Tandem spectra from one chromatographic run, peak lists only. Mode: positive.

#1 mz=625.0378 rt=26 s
393.972 3%
455.989 2%
475.994 3%
477.990 5%
540.006 12%
558.017 4%
622.029 100%
623.032 18%

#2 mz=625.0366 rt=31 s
393.972 3%
455.988 2%
475.995 3%
477.991 5%
540.006 13%
558.018 4%
622.029 100%
623.031 19%

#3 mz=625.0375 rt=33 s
393.972 3%
455.987 2%
475.995 3%
477.990 5%
540.007 12%
558.016 4%
622.029 100%
623.032 18%

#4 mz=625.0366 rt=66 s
393.971 3%
455.989 2%
475.994 3%
477.990 5%
540.006 12%
558.017 4%
622.029 100%
623.032 18%

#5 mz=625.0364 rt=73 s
393.971 3%
475.994 3%
477.990 5%
540.006 12%
558.018 4%
622.028 100%
623.032 18%

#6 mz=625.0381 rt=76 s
393.972 3%
415.974 2%
455.988 2%
475.995 2%
477.989 5%
540.007 13%
558.017 4%
622.029 100%
623.032 19%

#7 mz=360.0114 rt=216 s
233.070 100%

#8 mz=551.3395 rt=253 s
207.098 2%
549.326 10%
551.342 100%

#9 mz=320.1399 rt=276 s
91.057 6%
107.088 6%
115.036 7%
130.999 6%
133.075 11%
179.028 9%
247.110 7%
248.119 8%
254.960 5%
259.102 5%
260.117 100%
261.118 15%
274.129 9%
320.141 49%

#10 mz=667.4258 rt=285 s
667.425 100%

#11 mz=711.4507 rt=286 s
484.163 3%
711.454 100%

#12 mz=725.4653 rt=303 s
121.103 3%
153.022 3%
725.469 100%

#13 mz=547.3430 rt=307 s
193.086 5%
505.295 3%
506.315 3%
547.344 100%

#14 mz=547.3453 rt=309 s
169.085 3%
547.347 100%

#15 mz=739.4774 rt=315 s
622.028 3%
739.484 100%

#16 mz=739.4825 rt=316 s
739.409 6%
739.481 100%

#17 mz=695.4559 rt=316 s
695.355 4%
695.454 100%

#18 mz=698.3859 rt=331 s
102.091 35%
123.118 8%
398.244 100%
399.244 24%
432.216 6%
437.194 15%
695.465 11%

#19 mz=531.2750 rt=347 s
91.055 2%
119.086 100%
120.089 11%
129.056 2%
133.065 15%
134.070 2%
135.081 6%
263.128 7%
437.194 3%

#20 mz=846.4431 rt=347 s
119.086 11%
135.081 5%
281.139 2%
415.212 10%
416.216 2%
437.194 100%
438.198 9%

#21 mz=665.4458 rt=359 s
123.043 6%
223.098 6%
437.193 16%
665.447 100%

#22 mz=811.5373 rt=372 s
123.042 6%
251.127 5%
371.163 5%
811.542 100%

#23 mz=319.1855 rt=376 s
109.104 4%
133.074 5%
147.118 4%
163.032 5%
164.041 87%
165.020 5%
165.048 100%
166.049 19%
197.072 4%
319.184 64%

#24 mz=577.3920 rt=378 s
575.367 3%
577.392 100%

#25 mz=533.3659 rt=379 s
89.060 2%
237.112 2%
309.159 2%
503.298 2%
533.367 100%

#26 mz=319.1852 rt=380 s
93.070 4%
109.104 7%
130.996 4%
139.005 5%
157.017 5%
164.042 62%
165.049 100%
166.048 11%
183.118 6%
189.130 7%
319.187 46%

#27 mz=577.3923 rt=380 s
133.085 3%
137.060 3%
209.082 3%
211.092 2%
349.174 2%
577.393 100%

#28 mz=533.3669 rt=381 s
531.322 2%
533.367 100%

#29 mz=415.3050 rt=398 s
255.231 11%
312.292 7%
413.390 3%
415.304 100%

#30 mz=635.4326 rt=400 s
89.059 4%
101.095 3%
156.007 3%
195.095 3%
237.109 4%
295.151 2%
317.209 3%
633.374 5%
635.435 100%

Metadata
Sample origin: Diceros bicornis
MS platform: maXis
Preparation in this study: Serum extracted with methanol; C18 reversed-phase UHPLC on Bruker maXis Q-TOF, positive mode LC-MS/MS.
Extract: methanol
Treatment: undigested
Material: serum
Data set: SD Zoo - Rhino serum - 2020
Repository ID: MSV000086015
